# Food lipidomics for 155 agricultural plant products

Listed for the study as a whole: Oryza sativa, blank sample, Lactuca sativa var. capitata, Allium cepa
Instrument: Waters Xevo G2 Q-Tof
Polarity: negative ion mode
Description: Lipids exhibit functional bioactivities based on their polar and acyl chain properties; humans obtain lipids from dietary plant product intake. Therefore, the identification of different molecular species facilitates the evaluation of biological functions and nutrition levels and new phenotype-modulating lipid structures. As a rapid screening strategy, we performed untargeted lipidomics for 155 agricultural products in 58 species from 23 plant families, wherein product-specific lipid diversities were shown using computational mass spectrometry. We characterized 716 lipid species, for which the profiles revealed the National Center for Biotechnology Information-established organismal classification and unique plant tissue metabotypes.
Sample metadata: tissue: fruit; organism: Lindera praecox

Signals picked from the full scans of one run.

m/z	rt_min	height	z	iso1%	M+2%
137.023	0.53	4.0e2	-	-	-
172.095	0.53	4.0e2	-	-	-
157.049	0.53	2.6e2	-	-	-
192.056	0.54	2.7e2	-	-	-
575.116	0.54	3.8e2	-	-	-
142.042	0.54	2.3e2	-	-	-
256.070	0.55	3.9e2	-	-	-
209.152	0.56	3.5e2	-	-	-
107.024	0.56	3.0e2	-	-	-
324.710	0.56	1.7e2	-	-	-
573.223	0.56	3.1e2	-	-	-
210.953	0.57	3.7e2	-	-	-
290.073	0.57	2.6e2	-	-	-
191.020	0.59	4.3e2	-	-	-
649.253	0.59	2.5e2	-	-	-
130.043	0.59	2.0e2	-	-	-
614.261	0.59	3.0e2	-	-	-
219.845	0.59	4.8e2	-	-	-
256.067	0.60	3.3e2	-	-	-
144.885	0.60	2.0e2	-	-	-
239.073	0.60	6.6e2	-	-	-
122.035	0.60	3.5e2	-	-	-
861.156	0.60	2.1e2	-	-	-
269.176	0.61	1.7e2	-	-	-
269.044	0.61	3.9e2	-	-	-
320.716	0.62	3.8e2	-	-	-
649.241	0.63	3.7e2	-	-	-
216.812	0.63	3.4e2	-	-	-
121.040	0.63	3.2e2	-	-	-
677.255	0.63	2.1e2	-	-	-
137.009	0.63	1.7e2	-	-	-
299.208	0.63	1.6e2	-	-	-
322.718	0.63	6.4e2	-	-	-
527.267	0.63	6.0e2	-	-	-
218.808	0.64	5.9e2	-	-	-
158.978	0.64	4.5e2	-	-	-
220.806	0.64	2.6e2	-	-	-
511.271	0.64	2.2e2	-	-	-
160.043	0.64	2.0e2	-	-	-
144.880	0.65	3.9e2	-	-	-
428.024	0.65	6.8e2	-	-	-
347.184	0.65	4.7e2	-	-	-
136.049	0.65	4.1e2	-	-	-
134.037	0.65	2.8e2	-	-	-
353.087	0.65	2.7e2	-	-	-
447.082	0.65	2.3e2	-	-	-
677.271	0.65	2.0e2	-	-	-
315.171	0.66	4.3e2	-	-	-
269.044	0.66	3.0e2	-	-	-
614.268	0.66	4.7e2	-	-	-
239.135	0.66	3.1e2	-	-	-
134.868	0.66	2.8e2	-	-	-
305.179	0.66	2.7e2	-	-	-
162.838	0.66	1.9e2	-	-	-
142.884	0.66	1.9e2	-	-	-
109.039	0.66	5.8e2	-	-	-
158.973	0.66	2.7e2	-	-	-
148.050	0.66	2.3e2	-	-	-
134.987	0.66	1.5e2	-	-	-
293.179	0.67	5.6e2	-	-	-
134.863	0.67	3.1e2	-	-	-
141.870	0.67	1.9e2	-	-	-
255.825	0.68	3.9e2	-	-	-
269.171	0.68	2.7e2	-	-	-
135.045	0.68	1.9e2	-	-	-
182.837	0.68	1.9e2	-	-	-
528.273	0.68	1.7e2	-	-	-
107.020	0.69	3.1e2	-	-	-
195.139	0.69	2.6e2	-	-	-
221.841	0.69	5.2e2	-	-	-
130.039	0.69	3.6e2	-	-	-
293.056	0.69	2.4e2	-	-	-
649.245	0.69	1.6e2	-	-	-
430.019	0.70	2.7e2	-	-	-
301.144	0.70	2.7e2	-	-	-
137.009	0.70	2.3e2	-	-	-
305.169	0.71	2.4e2	-	-	-
116.024	0.71	2.0e2	-	-	-
158.978	0.71	5.4e2	-	-	-
206.971	0.71	3.6e2	-	-	-
423.185	0.71	2.0e2	-	-	-
100.931	0.72	7.1e2	-	-	-
106.040	0.72	5.6e2	-	-	-
221.845	0.72	5.1e2	-	-	-
603.229	0.72	4.6e2	-	-	-
612.300	0.72	4.0e2	-	-	-
168.988	0.73	2.0e2	-	-	-
604.237	0.73	3.0e2	-	-	-
134.864	0.73	1.9e2	-	-	-
259.170	0.74	4.3e2	-	-	-
304.156	0.74	3.2e2	-	-	-
255.822	0.74	2.2e2	-	-	-
178.976	0.74	3.2e2	-	-	-
148.048	0.74	2.4e2	-	-	-
210.949	0.74	4.7e2	-	-	-
294.177	0.74	1.7e2	-	-	-
728.327	0.75	1.9e2	-	-	-
604.225	0.76	2.6e2	-	-	-
132.871	0.76	2.2e2	-	-	-
353.094	0.76	2.1e2	-	-	-
